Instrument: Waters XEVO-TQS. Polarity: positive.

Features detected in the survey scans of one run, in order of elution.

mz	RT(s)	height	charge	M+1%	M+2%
214.752	472	5.2e6	-	-	-
631.690	472	5.0e6	-	-	-
528.232	472	4.8e6	-	-	-
177.035	472	4.4e6	-	-	-
152.829	473	6.8e6	-	-	-
230.376	473	6.7e6	-	-	-
259.063	473	6.3e6	-	-	-
259.127	473	5.6e6	-	-	-
109.282	473	5.4e6	-	-	-
674.328	473	5.1e6	-	-	-
249.074	473	5.0e6	-	-	-
175.050	474	7.6e6	-	-	-
106.977	474	6.7e6	-	-	-
778.806	474	6.4e6	-	-	-
204.570	474	6.2e6	-	-	-
121.258	474	6.0e6	-	-	-
240.045	474	5.7e6	-	-	-
118.888	474	5.5e6	-	-	-
282.178	475	6.6e6	-	-	-
83.281	475	6.5e6	-	-	-
241.070	475	5.3e6	-	-	-
295.369	475	5.2e6	-	-	-
278.337	475	5.2e6	-	-	-
230.056	476	7.2e6	-	-	-
778.038	476	6.8e6	-	-	-
69.064	476	6.5e6	-	-	-
218.914	476	6.5e6	-	-	-
164.996	476	5.6e6	-	-	-
188.946	476	4.6e6	-	-	-
123.115	477	6.3e6	-	-	-
219.042	477	6.1e6	-	-	-
229.864	477	5.6e6	-	-	-
277.824	477	5.5e6	-	-	-
316.755	477	5.2e6	-	-	-
91.030	478	5.8e6	-	-	-
122.795	478	5.7e6	-	-	-
249.266	479	8.1e6	-	-	-
600.960	479	7.8e6	-	-	-
295.241	479	6.4e6	-	-	-
278.273	479	5.7e6	-	-	-
121.194	479	5.6e6	-	-	-
68.680	480	6.9e6	-	-	-
601.345	480	6.5e6	-	-	-
229.992	480	6.1e6	-	-	-
123.051	480	5.9e6	-	-	-
150.652	481	8.0e6	-	-	-
277.952	481	6.3e6	-	-	-
317.523	481	5.4e6	-	-	-
214.752	482	7.5e6	-	-	-
137.268	482	7.1e6	-	-	-
512.034	482	6.9e6	-	-	-
191.059	482	6.3e6	-	-	-
586.300	482	6.1e6	-	-	-
294.857	482	5.2e6	-	-	-
811.072	483	6.2e6	-	-	-
108.770	483	5.7e6	-	-	-
166.853	484	6.4e6	-	-	-
214.624	484	6.0e6	-	-	-
181.710	485	6.5e6	-	-	-
248.754	485	6.3e6	-	-	-
512.546	486	7.0e6	-	-	-
70.024	486	7.0e6	-	-	-
107.233	486	6.7e6	-	-	-
174.794	486	6.5e6	-	-	-
96.666	487	7.5e6	-	-	-
600.000	488	1.5e7	-	-	-
81.296	488	1.1e7	-	-	-
90.966	488	9.2e6	-	-	-
810.751	488	8.8e6	-	-	-
163.139	488	7.0e6	-	-	-
811.264	488	5.9e6	-	-	-
107.169	489	7.7e6	-	-	-
601.024	490	8.2e6	-	-	-
179.020	491	7.8e6	-	-	-
512.354	491	7.5e6	-	-	-
295.049	492	9.7e6	-	-	-
295.177	492	8.3e6	-	-	-
810.367	493	1.8e7	-	-	-
599.936	493	1.2e7	-	-	-
631.562	493	1.1e7	-	-	-
332.954	494	1.0e7	-	-	-
600.320	495	1.8e7	-	-	-
600.256	495	1.7e7	-	-	-
600.064	495	1.5e7	-	-	-
93.016	495	9.5e6	-	-	-
600.448	496	1.7e7	-	-	-
810.111	496	1.7e7	-	-	-
317.203	496	1.4e7	-	-	-
600.576	496	1.4e7	-	-	-
316.819	496	1.2e7	-	-	-
88.789	496	1.1e7	-	-	-
316.883	497	1.3e7	-	-	-
136.691	497	1.2e7	-	-	-
810.559	497	1.2e7	-	-	-
282.563	497	1.2e7	-	-	-
241.006	497	1.0e7	-	-	-
317.267	498	1.3e7	-	-	-
279.553	498	1.3e7	-	-	-
135.474	498	1.3e7	-	-	-
317.075	498	1.2e7	-	-	-
